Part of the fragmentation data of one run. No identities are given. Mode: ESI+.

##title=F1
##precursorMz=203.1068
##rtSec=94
# m/z;abundance
142.0777;1000
157.0991;815
141.0691;562
115.0583;149
101.0089;134
143.0510;102
161.0953;83
129.0709;74
82.9980;58
102.0930;58
60.0467;44
168.0737;42
161.0687;41
151.0724;40
$$$$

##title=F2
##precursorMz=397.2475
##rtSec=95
# m/z;abundance
397.2485;1000
59.0627;384
133.0661;76
119.0284;60
119.0823;56
263.1363;42
107.0867;40
361.2925;37
177.1104;29
207.1062;25
256.9701;21
380.3208;17
379.2866;17
379.3223;17
$$$$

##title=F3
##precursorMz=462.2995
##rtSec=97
# m/z;abundance
462.2979;1000
444.2848;123
308.2950;118
290.2847;117
445.1888;77
388.2616;31
389.1237;21
247.2428;12
427.3094;9
335.1852;7
223.0528;7
313.2731;6
$$$$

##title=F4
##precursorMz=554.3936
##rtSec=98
# m/z;abundance
496.3382;1000
554.3899;167
184.0723;110
478.3302;60
$$$$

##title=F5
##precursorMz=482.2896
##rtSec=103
# m/z;abundance
341.2812;1000
339.2885;138
340.2926;131
$$$$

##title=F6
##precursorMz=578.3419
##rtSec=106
# m/z;abundance
518.2545;1000
457.2041;982
578.3373;913
533.2977;82
88.1133;67
102.1295;52
119.0856;46
475.2135;39
519.2546;31
$$$$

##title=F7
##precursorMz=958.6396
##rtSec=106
# m/z;abundance
426.3564;1000
958.6406;545
544.3375;203
$$$$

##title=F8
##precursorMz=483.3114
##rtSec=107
# m/z;abundance
342.2708;1000
483.3109;679
340.2938;188
341.2858;177
465.3102;54
466.2332;32
$$$$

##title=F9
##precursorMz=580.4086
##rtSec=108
# m/z;abundance
522.3541;1000
580.4080;189
184.0717;105
302.1425;57
301.1399;46
504.3448;44
$$$$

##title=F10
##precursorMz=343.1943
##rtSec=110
# m/z;abundance
343.1962;1000
302.1461;232
301.1392;73
163.0749;30
240.2314;16
326.2867;15
298.2650;14
308.2725;13
175.0798;12
258.1018;12
251.2300;12
232.0759;11
88.1115;10
165.0247;10
$$$$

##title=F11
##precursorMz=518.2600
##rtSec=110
# m/z;abundance
459.2486;1000
457.2024;579
313.2732;99
475.2154;93
104.1064;85
192.9575;49
146.9810;43
321.1744;35
$$$$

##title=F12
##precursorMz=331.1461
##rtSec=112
# m/z;abundance
235.1460;1000
220.1239;556
331.1429;183
313.1334;90
314.1468;86
223.1442;58
205.0973;46
206.0900;45
219.1103;40
149.0233;39
91.0558;35
237.1611;33
$$$$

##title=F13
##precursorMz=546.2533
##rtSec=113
# m/z;abundance
546.2595;1000
487.2677;622
486.2706;124
518.2622;103
503.2155;92
457.2003;56
104.1051;47
486.2545;39
179.9811;36
146.9804;32
341.2924;25
105.1086;21
321.2079;21
$$$$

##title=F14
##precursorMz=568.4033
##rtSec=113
# m/z;abundance
510.3547;1000
184.0732;257
568.4098;189
507.2240;32
$$$$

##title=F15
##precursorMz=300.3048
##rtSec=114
# m/z;abundance
282.2789;1000
252.2677;108
264.2687;87
$$$$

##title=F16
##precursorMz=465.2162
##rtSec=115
# m/z;abundance
235.1479;1000
331.1456;607
237.1647;388
220.1261;230
281.1100;141
313.1399;113
301.1449;104
119.0845;100
197.0740;90
259.0137;80
131.0848;78
223.1534;61
377.0962;58
225.0691;56
$$$$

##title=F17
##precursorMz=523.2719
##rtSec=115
# m/z;abundance
184.0728;1000
523.2679;697
505.3458;545
185.0766;245
104.1072;201
59.0627;116
340.2914;57
105.1104;53
124.9991;44
$$$$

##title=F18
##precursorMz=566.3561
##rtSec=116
# m/z;abundance
566.3544;1000
367.2852;203
508.3093;170
465.1915;129
533.2203;80
325.1307;55
508.2879;48
472.1779;48
59.0620;46
133.0639;41
549.2839;41
475.1912;36
472.1949;30
235.1468;29
$$$$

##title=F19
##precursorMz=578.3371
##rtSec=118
# m/z;abundance
578.3352;1000
518.2546;339
457.2029;331
282.2794;201
88.1126;173
300.2889;162
435.1697;53
475.2116;21
491.2307;20
533.2780;17
519.2496;13
449.1505;13
279.1597;10
$$$$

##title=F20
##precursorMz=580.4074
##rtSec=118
# m/z;abundance
522.3561;1000
302.1437;291
301.1421;282
184.0738;117
520.2646;64
518.2615;53
504.3511;52
537.2642;33
$$$$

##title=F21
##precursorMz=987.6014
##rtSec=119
# m/z;abundance
987.6014;1000
480.3099;260
508.3029;143
367.2822;96
462.2958;40
339.2893;35
927.5126;15
510.3541;13
$$$$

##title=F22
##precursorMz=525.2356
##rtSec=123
# m/z;abundance
525.2393;1000
340.2874;82
438.2961;52
517.3671;28
516.3458;28
463.2105;28
464.2263;27
507.2911;23
457.2849;23
104.1099;21
88.1110;18
443.3282;16
339.2919;15
473.2688;13
$$$$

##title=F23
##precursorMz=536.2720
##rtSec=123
# m/z;abundance
476.2431;1000
536.2713;665
415.1924;553
435.1670;312
434.1543;80
357.2980;74
433.2051;74
184.0698;71
339.2900;63
477.2741;41
265.2563;40
161.9587;39
491.2273;37
229.0038;35
$$$$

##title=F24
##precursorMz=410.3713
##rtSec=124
# m/z;abundance
410.3684;1000
59.0631;420
393.2227;135
393.2563;68
132.1348;39
132.1178;20
$$$$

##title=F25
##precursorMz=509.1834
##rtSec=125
# m/z;abundance
509.1877;1000
368.2884;403
453.1218;331
492.2193;129
223.0490;128
379.0956;100
367.2839;99
397.0582;91
436.1650;83
380.1071;53
335.1783;46
492.2469;41
279.1176;34
104.1055;31
$$$$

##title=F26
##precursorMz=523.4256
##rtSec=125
# m/z;abundance
523.4324;1000
184.0731;439
505.3546;234
506.2615;101
59.0630;74
185.0726;62
104.1087;57
506.2903;42
340.2956;23
521.7198;21
450.1554;20
125.0003;17
$$$$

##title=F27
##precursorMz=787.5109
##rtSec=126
# m/z;abundance
532.3382;1000
787.5136;590
533.3480;457
473.2592;240
727.2548;148
602.5073;108
474.2636;78
532.3757;57
533.2776;51
510.3746;50
451.2057;47
104.1060;45
533.3738;38
532.2889;38
$$$$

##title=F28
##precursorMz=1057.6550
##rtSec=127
# m/z;abundance
1057.6576;1000
569.2267;176
548.3087;145
532.2833;22
532.3269;20
531.2662;11
489.2320;10
553.2595;8
549.3082;7
531.2875;7
510.3428;6
$$$$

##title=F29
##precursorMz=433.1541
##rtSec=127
# m/z;abundance
433.1537;1000
377.0898;322
321.0281;132
244.9953;53
335.1755;43
147.1157;35
223.0507;33
147.0195;33
279.1143;28
271.2030;24
416.2165;22
215.1427;18
119.0848;10
$$$$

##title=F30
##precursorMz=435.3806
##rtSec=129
# m/z;abundance
399.3212;1000
379.1023;872
417.3325;713
59.0626;366
381.3224;324
228.9965;323
183.0403;252
165.0279;246
353.3162;205
371.3365;203
377.1979;186
229.0107;171
223.0573;122
147.0209;108
$$$$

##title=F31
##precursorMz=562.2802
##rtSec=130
# m/z;abundance
502.2597;1000
441.2069;812
74.0978;47
501.1681;42
531.2681;33
459.2102;31
$$$$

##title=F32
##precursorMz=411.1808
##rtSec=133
# m/z;abundance
411.1781;1000
310.1706;863
133.0648;626
277.1068;199
351.1866;129
351.2206;75
369.1195;69
295.1916;68
351.2043;66
105.0646;56
311.1833;51
238.0692;45
370.1819;42
308.1693;38
$$$$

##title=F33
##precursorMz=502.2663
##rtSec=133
# m/z;abundance
502.2663;1000
441.2097;151
459.2317;49
485.3521;9
161.9651;8
88.1138;7
379.2544;6
443.2516;6
500.6775;5
485.3846;5
339.2930;5
$$$$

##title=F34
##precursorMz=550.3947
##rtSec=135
# m/z;abundance
533.2824;1000
119.0858;177
120.0889;84
399.2066;59
492.3465;55
413.1880;37
532.2782;31
237.1633;30
$$$$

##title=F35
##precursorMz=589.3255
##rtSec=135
# m/z;abundance
589.3273;1000
59.0634;229
587.4538;19
531.2753;17
$$$$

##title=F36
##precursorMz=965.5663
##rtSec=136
# m/z;abundance
965.5663;1000
845.6184;246
904.5116;152
649.4010;76
905.6478;70
502.2686;45
922.5181;38
656.2609;28
843.4674;21
459.2178;19
861.4784;19
879.4738;11
464.3096;9
582.2180;9
$$$$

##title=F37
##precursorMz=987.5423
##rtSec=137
# m/z;abundance
987.5471;1000
927.6279;261
865.4365;136
524.3685;123
926.4945;90
524.2502;59
586.1945;29
731.4138;20
486.2929;18
969.5878;16
927.6883;15
586.2225;15
731.3464;12
464.3050;12
$$$$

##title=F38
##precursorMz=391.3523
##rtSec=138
# m/z;abundance
149.0233;1000
391.3496;387
167.0338;141
59.0628;135
279.1598;99
$$$$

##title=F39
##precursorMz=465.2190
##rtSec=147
# m/z;abundance
331.1441;1000
235.1469;962
293.3031;380
237.1620;327
465.2177;314
311.3108;286
220.1227;233
447.3065;210
223.1493;190
313.1369;155
391.2785;128
281.1069;115
301.1424;104
299.1191;100
$$$$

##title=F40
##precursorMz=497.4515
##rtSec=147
# m/z;abundance
283.1757;1000
284.1785;781
480.3955;493
133.0864;235
89.0607;145
177.1123;128
134.0885;65
178.1167;45
239.1486;39
90.0641;35
$$$$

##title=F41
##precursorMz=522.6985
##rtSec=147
# m/z;abundance
184.0722;1000
504.3459;465
379.0818;140
104.1089;122
59.0691;115
88.1148;96
271.2066;79
459.2051;77
459.2324;77
435.1621;75
520.6957;55
505.4084;54
124.9958;40
192.9516;33
$$$$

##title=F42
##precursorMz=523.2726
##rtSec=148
# m/z;abundance
523.2719;1000
403.2113;201
59.0631;93
463.2065;48
463.2828;36
184.0735;35
505.3719;30
463.2311;25
479.2318;22
331.1515;17
235.1429;16
313.2680;12
437.1989;11
185.0835;9
$$$$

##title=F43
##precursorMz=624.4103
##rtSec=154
# m/z;abundance
624.4125;1000
59.0619;163
520.2712;74
346.2946;55
607.4224;48
589.4437;47
504.2816;44
186.0739;35
589.4019;32
461.2562;28
162.9436;25
465.2214;21
562.2897;15
449.2034;14
$$$$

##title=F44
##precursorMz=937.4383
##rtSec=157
# m/z;abundance
937.4384;1000
659.2878;853
301.1415;333
$$$$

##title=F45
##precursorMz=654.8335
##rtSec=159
# m/z;abundance
637.3038;1000
581.2420;614
638.3098;463
525.1799;180
582.2459;127
337.0228;57
393.0867;55
469.1173;36
$$$$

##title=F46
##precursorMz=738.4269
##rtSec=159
# m/z;abundance
738.4179;1000
637.3008;269
102.1285;186
581.2405;78
102.0909;28
525.1804;20
659.2979;20
101.1082;10
$$$$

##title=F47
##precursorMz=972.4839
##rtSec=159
# m/z;abundance
637.3033;1000
654.3287;369
972.4774;333
581.2413;126
638.3061;68
$$$$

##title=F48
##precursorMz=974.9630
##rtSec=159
# m/z;abundance
974.9561;1000
637.3027;892
659.2867;581
654.3248;239
638.3080;112
581.2352;106
966.4382;62
639.3058;57
660.2788;31
640.3072;30
655.3344;29
$$$$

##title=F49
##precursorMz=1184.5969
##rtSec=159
# m/z;abundance
531.2727;1000
1184.5962;589
548.2983;152
637.3022;54
397.2000;51
$$$$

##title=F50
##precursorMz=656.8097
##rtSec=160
# m/z;abundance
639.3113;1000
637.3052;633
583.2484;409
656.8026;258
581.2397;186
654.3320;118
640.3155;105
527.1836;88
582.2453;88
638.3084;56
525.1757;49
526.1808;37
$$$$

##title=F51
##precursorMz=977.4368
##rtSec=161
# m/z;abundance
977.4382;1000
659.2857;927
660.2903;70
$$$$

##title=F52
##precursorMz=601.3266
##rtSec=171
# m/z;abundance
601.3264;1000
541.2287;299
71.0638;208
540.1801;141
505.2848;102
444.2294;96
541.1935;88
443.2237;64
540.9390;53
334.1401;41
183.1624;41
89.0587;29
133.0828;26
584.4075;18
$$$$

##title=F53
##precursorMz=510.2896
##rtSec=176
# m/z;abundance
510.2927;1000
449.2411;327
184.0734;88
167.9784;60
104.1074;58
283.1748;19
492.3360;16
493.4146;15
492.3586;12
$$$$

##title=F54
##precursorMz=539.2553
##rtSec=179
# m/z;abundance
539.2477;1000
159.0790;155
483.1876;66
184.0759;57
231.0780;46
175.0165;46
253.1199;33
107.0505;27
131.0840;26
521.3960;24
479.2713;23
104.1099;22
261.1138;17
521.3669;13
$$$$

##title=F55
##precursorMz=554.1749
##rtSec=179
# m/z;abundance
371.1022;1000
355.0684;661
554.1759;339
223.0616;240
266.9957;164
281.0492;155
420.1841;113
207.0325;73
537.1404;71
537.4318;62
519.1403;58
297.0797;57
419.1834;46
341.0151;44
$$$$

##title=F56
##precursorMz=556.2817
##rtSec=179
# m/z;abundance
539.2507;1000
373.0946;140
159.0809;133
357.0694;97
483.1916;75
371.0984;53
356.0719;38
223.0610;33
175.0146;33
281.0556;31
$$$$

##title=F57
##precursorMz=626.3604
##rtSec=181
# m/z;abundance
626.3531;1000
88.1126;198
566.3070;69
566.2894;51
184.0702;29
566.2611;18
505.2789;17
506.2968;13
510.2769;9
504.2689;9
59.0638;6
$$$$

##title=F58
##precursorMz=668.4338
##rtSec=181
# m/z;abundance
668.4369;1000
608.2598;393
651.3176;138
595.2534;76
59.0625;71
651.3487;56
449.2471;35
526.2703;35
633.4419;28
607.2109;17
449.2214;17
607.1635;16
606.2109;16
510.2945;15
$$$$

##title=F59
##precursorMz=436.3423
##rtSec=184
# m/z;abundance
391.2822;1000
149.0230;991
377.1297;461
167.0333;230
419.3575;213
401.2228;209
261.0424;173
279.1556;161
383.3302;150
401.3401;144
335.2213;140
279.1707;136
183.0462;128
335.2402;126
$$$$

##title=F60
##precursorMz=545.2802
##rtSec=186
# m/z;abundance
435.1687;1000
545.2806;626
229.0018;271
183.0408;112
379.1046;88
165.0300;30
$$$$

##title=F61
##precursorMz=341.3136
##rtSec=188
# m/z;abundance
323.2288;1000
301.1397;303
59.0639;263
165.0665;157
152.0607;153
71.0882;84
311.2968;53
85.0658;46
229.0315;45
228.0894;45
228.1022;45
182.0727;40
57.0684;34
281.0682;33
$$$$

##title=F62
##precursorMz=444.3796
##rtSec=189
# m/z;abundance
444.3808;1000
59.0617;324
324.2302;203
310.2098;127
323.2225;58
309.2121;53
311.2924;49
384.2615;44
384.2426;32
185.1185;28
377.3399;25
427.3840;25
399.2411;23
395.3401;21
$$$$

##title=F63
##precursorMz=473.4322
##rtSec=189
# m/z;abundance
59.0620;1000
413.2631;391
473.4268;364
88.1139;190
301.1461;173
471.7613;128
429.2274;98
413.3199;92
438.3372;57
354.2280;51
329.2342;49
415.2647;41
413.2366;41
219.1719;40
$$$$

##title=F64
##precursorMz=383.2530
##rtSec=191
# m/z;abundance
383.2518;1000
323.2249;773
301.1402;167
324.2285;24
$$$$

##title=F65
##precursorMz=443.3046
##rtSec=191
# m/z;abundance
323.2247;1000
309.2091;523
383.2487;282
324.2227;31
$$$$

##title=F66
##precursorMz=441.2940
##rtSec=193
# m/z;abundance
323.2256;1000
383.3134;170
381.2738;89
340.2166;61
400.2617;53
383.2493;52
59.0633;46
271.1301;44
423.3461;41
341.2367;37
$$$$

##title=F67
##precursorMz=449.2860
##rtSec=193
# m/z;abundance
367.2813;1000
449.2864;355
59.0623;341
389.2593;327
104.9932;70
315.2285;64
393.0725;43
$$$$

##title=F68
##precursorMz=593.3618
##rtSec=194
# m/z;abundance
593.3629;1000
363.1744;160
475.3004;113
419.2346;100
307.1131;60
463.3363;44
575.3872;41
393.2942;34
251.0455;32
537.2709;30
557.1292;13
463.3150;6
201.1046;6
419.2656;6
$$$$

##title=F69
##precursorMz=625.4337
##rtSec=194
# m/z;abundance
625.4366;1000
432.3926;116
165.0919;25
431.3786;23
608.4127;18
565.3497;13
565.2020;13
219.1675;11
59.0622;10
193.1605;8
347.2030;7
$$$$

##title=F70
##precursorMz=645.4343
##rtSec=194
# m/z;abundance
301.1404;1000
367.2840;131
301.0746;69
$$$$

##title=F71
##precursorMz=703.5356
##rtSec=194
# m/z;abundance
703.5369;1000
184.0716;184
602.3544;64
668.5493;37
618.3276;20
630.4456;15
451.3439;15
629.4519;13
605.5520;13
365.2683;10
420.2141;8
265.2614;8
247.2458;8
667.5066;8
$$$$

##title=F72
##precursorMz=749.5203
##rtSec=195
# m/z;abundance
749.5225;1000
689.4954;875
629.4774;315
465.2469;242
615.4652;142
405.2325;57
367.2828;50
391.2108;36
437.2603;26
$$$$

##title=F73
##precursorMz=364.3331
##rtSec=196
# m/z;abundance
329.2963;1000
323.2220;664
347.3046;655
364.3318;212
255.2595;136
327.2937;90
149.0205;71
346.3097;61
254.2538;50
57.0713;43
150.0272;43
253.2446;37
328.2964;32
71.0856;31
$$$$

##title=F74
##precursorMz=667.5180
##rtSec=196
# m/z;abundance
667.5172;1000
607.5005;152
309.2088;145
323.2252;128
383.2420;38
607.3813;12
327.2161;11
341.2334;7
301.1299;6
$$$$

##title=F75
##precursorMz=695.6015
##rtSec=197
# m/z;abundance
351.3077;1000
695.6044;295
350.3023;95
367.2841;38
635.4985;35
59.0627;34
$$$$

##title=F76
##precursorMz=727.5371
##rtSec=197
# m/z;abundance
667.5184;1000
727.5400;159
443.2685;148
607.4955;105
309.2120;87
323.2233;51
383.2478;49
$$$$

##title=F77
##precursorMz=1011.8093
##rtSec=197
# m/z;abundance
1011.8047;1000
667.5138;659
951.7115;86
727.5354;75
727.4534;28
309.2170;27
635.4898;26
$$$$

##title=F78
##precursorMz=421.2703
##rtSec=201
# m/z;abundance
421.2721;1000
169.0243;604
404.3565;109
59.0622;63
112.9986;59
326.0399;51
386.3410;41
256.9951;34
231.0142;29
143.1516;28
143.1186;28
339.2137;26
323.2198;26
313.9993;25
$$$$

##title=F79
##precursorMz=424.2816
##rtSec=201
# m/z;abundance
323.2257;1000
424.2820;691
237.1496;357
383.2728;96
239.1514;88
266.1548;87
407.3342;87
383.2394;86
364.2479;76
133.0865;52
177.1087;48
389.3409;43
88.1105;38
$$$$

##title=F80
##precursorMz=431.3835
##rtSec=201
# m/z;abundance
431.3860;1000
228.1931;93
244.1943;88
161.0364;84
163.1494;58
193.1592;53
175.1509;46
227.1678;45
413.3275;45
244.2465;30
396.3490;25
243.0141;25
375.1065;25
225.0000;24
$$$$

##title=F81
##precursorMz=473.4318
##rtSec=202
# m/z;abundance
473.4290;1000
88.1132;815
413.2630;721
59.0627;463
301.1394;150
414.2577;54
415.2939;41
386.2514;39
471.7670;29
$$$$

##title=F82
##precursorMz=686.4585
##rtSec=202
# m/z;abundance
391.2834;1000
279.1596;294
686.4610;252
149.0212;230
408.3120;164
205.0873;81
167.0323;56
221.1728;53
261.1453;52
250.1789;46
113.1293;37
626.3338;34
$$$$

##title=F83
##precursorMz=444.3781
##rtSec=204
# m/z;abundance
444.3785;1000
59.0625;299
311.2954;87
427.3743;74
427.3134;65
185.1157;60
324.2227;57
325.3061;56
409.3317;23
395.3328;23
427.4060;21
386.2413;17
363.2898;16
161.0724;15
$$$$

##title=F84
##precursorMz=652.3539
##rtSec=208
# m/z;abundance
652.3502;1000
88.1125;132
635.3737;15
590.3374;11
261.1052;9
596.3032;8
592.2484;8
414.2746;8
592.1549;7
594.3524;6
635.4022;6
548.2964;6
262.1084;5
592.3055;5
$$$$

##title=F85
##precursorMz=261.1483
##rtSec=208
# m/z;abundance
98.9760;1000
158.9994;390
201.0613;388
140.0013;307
220.0960;294
261.1514;294
99.9791;278
141.0033;275
160.0346;224
159.0279;128
159.9981;119
141.0399;95
244.1880;88
59.0617;76
$$$$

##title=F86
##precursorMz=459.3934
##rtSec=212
# m/z;abundance
301.1395;1000
59.0618;549
424.3237;252
398.9046;175
441.3748;147
315.1771;124
206.9995;76
69.0477;73
399.2767;70
295.1858;60
399.3092;35
$$$$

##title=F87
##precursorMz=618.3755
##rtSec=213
# m/z;abundance
618.3799;1000
88.1131;206
531.2699;32
573.3023;22
562.2646;22
558.3291;22
558.2708;16
531.2990;16
397.2108;14
119.0901;10
441.3155;10
$$$$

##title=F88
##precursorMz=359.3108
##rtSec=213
# m/z;abundance
301.1402;1000
342.0949;518
341.3063;290
342.3013;99
250.2675;81
298.9515;51
166.0715;49
234.9110;48
310.2882;44
257.9739;40
59.0642;39
250.2548;36
298.9637;36
300.0299;33
$$$$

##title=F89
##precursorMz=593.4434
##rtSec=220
# m/z;abundance
593.4433;1000
584.9279;117
576.3644;58
413.2635;30
177.1111;22
89.0612;22
133.0838;21
184.0715;21
221.1338;18
279.1537;16
489.2741;14
450.2823;12
385.3611;11
149.0199;11
$$$$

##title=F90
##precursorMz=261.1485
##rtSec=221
# m/z;abundance
98.9739;1000
99.9798;619
160.0351;331
201.0554;278
141.0069;252
159.0047;206
139.9989;194
244.1691;153
200.0191;139
160.0003;124
159.0322;124
141.0366;117
229.1043;99
159.9925;62
$$$$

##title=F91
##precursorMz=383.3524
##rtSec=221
# m/z;abundance
301.1404;1000
109.1011;418
365.3372;131
127.1105;88
323.2265;77
239.2360;61
247.2432;55
339.0011;52
67.0574;39
81.0688;34
365.3044;30
$$$$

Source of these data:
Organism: Mus musculus
Study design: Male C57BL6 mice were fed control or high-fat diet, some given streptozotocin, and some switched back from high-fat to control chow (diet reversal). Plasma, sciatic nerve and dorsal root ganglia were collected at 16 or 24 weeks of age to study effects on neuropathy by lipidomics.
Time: 16 weeks of age
Material: sciatic nerve
Strain: C57BL/6
Treatment: control diet
Title: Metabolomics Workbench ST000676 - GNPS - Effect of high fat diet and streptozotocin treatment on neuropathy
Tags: Metabolomics Workbench, ST000676, MS analysis
